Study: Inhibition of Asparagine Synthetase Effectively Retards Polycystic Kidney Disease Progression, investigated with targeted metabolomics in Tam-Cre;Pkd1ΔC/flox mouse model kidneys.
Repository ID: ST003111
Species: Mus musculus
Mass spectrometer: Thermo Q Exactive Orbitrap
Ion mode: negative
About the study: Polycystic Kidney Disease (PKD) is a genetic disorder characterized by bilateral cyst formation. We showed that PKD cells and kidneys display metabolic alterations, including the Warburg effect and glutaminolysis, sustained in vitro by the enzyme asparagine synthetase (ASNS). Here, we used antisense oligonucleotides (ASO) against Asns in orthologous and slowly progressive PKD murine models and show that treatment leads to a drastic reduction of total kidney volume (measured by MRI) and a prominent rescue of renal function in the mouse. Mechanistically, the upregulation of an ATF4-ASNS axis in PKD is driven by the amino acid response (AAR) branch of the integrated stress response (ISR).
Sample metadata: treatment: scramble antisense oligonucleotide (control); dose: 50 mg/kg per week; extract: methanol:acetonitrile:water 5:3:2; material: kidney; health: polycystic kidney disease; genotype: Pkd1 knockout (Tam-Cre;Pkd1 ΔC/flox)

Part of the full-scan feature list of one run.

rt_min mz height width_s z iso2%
0.60 427.089 2.1e5 2 - -
0.60 165.837 2.1e5 2 - -
0.60 105.019 2.0e5 2 - -
0.60 351.057 1.9e5 1 - -
0.60 190.018 1.8e5 3 - -
0.60 406.019 1.8e5 1 - -
0.60 378.013 1.8e5 2 - -
0.60 270.946 1.8e5 2 - -
0.60 82.972 1.6e5 2 - -
0.60 162.041 1.6e5 2 - -
0.60 567.104 1.5e5 2 - -
0.60 137.892 1.5e5 3 - -
0.60 252.935 1.3e5 1 - -
0.60 275.125 1.2e5 3 - -
0.60 114.020 1.2e5 3 - -
0.60 92.928 9.1e4 2 - -
0.60 288.084 6.6e4 2 - -
0.61 237.989 7.2e5 3 - -
0.61 241.060 6.6e5 2 - -
0.61 300.039 6.3e5 1 - -
0.61 145.014 5.7e5 1 - -
0.61 144.030 5.3e5 1 - -
0.61 119.035 5.0e5 2 - -
0.61 131.046 3.9e5 1 - -
0.61 228.994 3.7e5 1 - -
0.61 287.052 3.6e5 1 - -
0.61 125.001 3.5e5 1 - -
0.61 142.999 3.4e5 1 - -
0.61 112.040 3.4e5 2 - -
0.61 180.842 3.2e5 2 - -
0.61 178.844 3.2e5 1 - -
0.61 203.067 3.0e5 2 - -
0.61 318.042 2.9e5 1 - -
0.61 249.055 2.8e5 2 - -
0.61 469.126 2.5e5 1 - -
0.61 164.840 2.4e5 2 - -
0.61 163.840 2.4e5 1 - -
0.61 209.030 2.2e5 2 - -
0.61 113.024 2.1e5 2 - -
0.61 294.029 2.0e5 1 - -
0.61 159.066 2.0e5 2 - -
0.61 163.061 1.7e5 1 - -
0.61 337.056 1.7e5 2 - -
0.61 189.004 1.6e5 2 - -
0.61 150.890 1.6e5 3 - -
0.61 136.052 1.6e5 2 - -
0.61 199.038 1.6e5 2 - -
0.61 545.117 1.5e5 1 - -
0.61 289.141 1.5e5 2 - -
0.61 102.020 1.4e5 3 - -
0.61 158.046 1.4e5 2 - -
0.61 299.100 1.3e5 2 - -
0.61 163.025 1.3e5 2 - -
0.61 92.025 1.2e5 16 - -
0.61 212.999 1.2e5 1 - -
0.61 185.057 1.2e5 2 - -
0.61 111.020 1.1e5 3 - -
0.61 98.967 1.0e5 3 - -
0.61 201.071 8.5e4 3 - -
0.61 107.025 8.3e4 3 - -
0.61 233.078 7.8e4 2 - -
0.61 129.031 7.5e4 4 - -
0.61 272.089 7.1e5 1 - -
0.61 654.124 6.0e5 1 1 -
0.61 280.036 5.9e5 2 - -
0.61 116.035 4.6e5 1 - -
0.61 587.119 3.9e5 1 - -
0.61 495.101 3.8e5 2 2 -
0.61 258.992 2.9e5 1 - -
0.61 669.134 2.5e5 1 - -
0.61 175.988 2.3e5 1 - -
0.61 478.090 2.2e5 1 - -
0.61 350.103 1.8e5 1 - -
0.61 155.002 1.7e5 2 - -
0.61 122.976 1.1e5 1 - -
0.61 530.106 1.1e5 1 - -
0.61 321.064 1.1e5 1 - -
0.62 447.096 6.5e5 1 - -
0.62 135.895 5.1e5 3 - -
0.62 468.129 3.8e5 1 - -
0.62 334.083 3.6e5 1 - -
0.62 328.059 3.4e5 1 - -
0.62 630.162 3.4e5 1 - -
0.62 301.104 3.3e5 1 - -
0.62 345.087 3.1e5 1 - -
0.62 153.869 3.1e5 2 - -
0.62 322.072 2.5e5 1 - -
0.62 190.072 2.1e5 1 - -
0.62 329.112 1.8e5 2 - -
0.62 363.098 1.8e5 1 - -
0.62 247.049 1.7e5 2 - -
0.62 296.038 1.6e5 1 - -
0.62 182.013 1.4e5 2 - -
0.62 219.978 1.4e5 2 - -
0.62 401.102 1.4e5 1 - -
0.62 155.866 1.3e5 2 - -
0.62 364.082 1.3e5 1 - -
0.62 320.056 1.2e5 1 - -
0.62 160.062 7.1e5 1 - -
0.62 323.078 5.8e5 2 - -
0.62 281.031 3.4e5 1 - -
0.62 126.905 2.9e5 1 - -
0.62 82.954 2.1e5 1 - -
0.62 259.130 1.9e5 3 - -
0.62 133.992 1.8e5 1 - -
0.62 204.088 1.7e5 2 - -
0.62 216.099 1.5e5 1 - -
0.62 231.099 3.1e5 1 - -
0.62 196.028 2.8e5 1 - -
0.63 444.033 6.9e5 1 - -
0.63 487.075 5.8e5 1 - -
0.63 653.140 5.6e5 1 1 -
0.63 529.122 4.3e5 1 - -
0.63 234.976 3.6e5 2 - -
0.63 236.971 1.5e5 2 - -
0.63 265.056 8.9e4 1 - -
0.63 390.152 8.7e4 1 - -
0.63 202.987 7.7e4 1 - -
0.63 217.119 6.8e5 1 - -
0.63 693.119 6.6e5 1 - -
0.63 203.104 5.2e5 1 - -
0.63 521.132 2.8e5 1 - -
0.63 312.025 2.5e5 1 - -
0.63 260.980 1.7e5 2 - -
0.63 226.039 1.5e5 1 - -
0.63 247.130 1.2e5 1 - -
0.64 397.115 5.1e5 1 - -
0.64 429.104 5.0e5 1 - -
0.64 266.088 4.9e5 1 - -
0.64 277.033 3.0e5 2 - -
0.64 278.981 2.8e5 2 - -
0.64 445.981 2.8e5 1 - -
0.64 320.075 2.2e5 2 - -
0.64 563.179 1.9e5 1 - -
0.64 221.060 1.8e5 2 - -
0.64 258.982 1.4e5 2 - -
0.64 347.053 6.4e5 2 - -
0.64 354.072 5.5e5 1 - -
0.64 721.181 5.2e5 1 - -
0.64 596.166 5.1e5 1 - -
0.64 307.115 5.0e5 1 - -
0.64 361.138 3.8e5 1 - -
0.64 394.112 3.6e5 2 - -
0.64 131.046 3.3e5 1 - -
0.64 141.019 1.8e5 2 - -
0.64 78.958 1.7e5 2 - -
0.64 391.103 1.7e5 1 - -
0.64 411.075 1.6e5 2 - -
0.64 303.097 1.2e5 2 - -
0.64 86.514 1.1e5 1 - -
0.64 221.984 1.1e5 2 - -
0.64 95.025 1.1e5 4 - -
0.64 222.062 1.1e5 2 - -
0.64 659.268 1.0e5 2 - -
0.64 237.062 9.1e4 2 - -
0.65 888.242 7.1e5 1 - -
0.65 853.188 5.4e5 1 1 -
0.65 860.261 5.4e5 1 - -
0.65 385.140 4.3e5 1 - -
0.65 125.005 3.7e5 1 - -
0.65 816.307 3.6e5 1 - -
0.65 596.085 3.3e5 1 - -
0.65 432.129 2.7e5 1 - -
0.65 853.269 2.4e5 1 - -
0.65 881.169 2.4e5 1 - -
0.65 588.231 1.8e5 1 - -
0.65 300.085 1.7e5 2 - -
0.65 70.913 1.6e5 1 - -
0.65 323.146 1.3e5 2 - -
0.65 213.017 1.3e5 2 - -
0.65 151.007 1.1e5 2 - -
0.65 314.101 9.7e4 1 - -
0.65 602.246 7.5e4 1 - -
0.65 126.965 6.8e5 20 - -
0.65 125.007 6.6e5 2 - -
0.65 130.051 6.4e5 1 - -
0.65 499.052 5.7e5 1 - -
0.65 79.957 5.4e5 2 - -
0.65 526.119 4.0e5 2 - -
0.65 818.276 3.9e5 1 - -
0.65 216.036 3.8e5 2 - -
0.65 442.161 3.5e5 1 - -
0.65 317.147 3.4e5 2 - -
0.65 321.130 2.9e5 2 - -
0.65 299.101 2.7e5 2 - -
0.65 197.022 2.4e5 2 - -
0.65 284.099 2.2e5 2 - -
0.65 86.025 2.1e5 5 - -
0.65 624.066 2.0e5 1 - -
0.65 318.096 1.7e5 2 - -
0.65 379.094 1.4e5 2 - -
0.65 109.041 1.1e5 12 - -
0.65 261.984 1.1e5 1 - -
0.65 388.149 1.1e5 1 - -
0.65 75.525 9.4e4 1 - -
0.65 79.029 9.1e4 1 - -
0.65 250.022 9.0e4 1 - -
0.65 95.278 8.9e4 1 - -
0.65 317.115 6.4e4 1 - -
0.66 842.165 7.1e5 1 - -
